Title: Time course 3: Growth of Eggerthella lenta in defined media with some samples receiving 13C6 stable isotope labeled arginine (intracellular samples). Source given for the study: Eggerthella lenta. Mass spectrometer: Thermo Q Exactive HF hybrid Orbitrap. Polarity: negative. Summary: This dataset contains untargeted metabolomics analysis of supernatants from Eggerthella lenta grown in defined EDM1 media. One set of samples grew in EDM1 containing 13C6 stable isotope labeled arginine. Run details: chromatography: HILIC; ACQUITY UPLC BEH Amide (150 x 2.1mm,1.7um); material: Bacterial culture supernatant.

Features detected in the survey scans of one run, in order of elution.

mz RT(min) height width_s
187.9470 2.29 1.0e4 41
136.8943 2.29 1.0e4 10
328.8293 2.29 8.9e3 10
305.8609 2.29 7.5e3 18
358.8463 2.29 6.9e3 5
214.9413 2.30 1.6e4 6
231.9996 2.30 1.2e4 6
250.9202 2.30 1.2e4 13
118.9267 2.30 8.5e3 8
258.8189 2.30 7.9e3 11
158.0458 2.30 7.3e3 7
190.9788 2.31 3.2e4 11
212.1342 2.31 2.3e4 7
165.9293 2.31 9.1e3 7
223.9081 2.31 7.9e3 4
251.0595 2.31 7.9e3 18
194.9059 2.33 1.4e4 4
171.0776 2.33 8.0e3 3
253.8269 2.33 7.8e3 26
155.0463 2.33 7.2e3 11
119.0251 2.34 1.3e4 17
187.8937 2.34 8.7e3 13
187.9364 2.34 6.9e3 6
143.9389 2.35 7.3e3 10
404.8466 2.37 9.7e3 58
220.8731 2.37 8.1e3 9
390.8378 2.38 1.2e4 33
462.8013 2.38 9.0e3 8
212.0867 2.39 1.5e4 15
358.8266 2.39 9.7e3 8
136.0404 2.39 9.1e3 10
235.9332 2.39 8.8e3 5
294.1794 2.39 8.6e3 5
340.8361 2.40 3.0e4 57
270.9427 2.40 1.7e4 3
110.9338 2.40 1.1e4 10
269.8452 2.40 1.1e4 35
128.0381 2.40 8.2e3 10
169.8875 2.40 8.2e3 13
161.0568 2.40 7.8e3 12
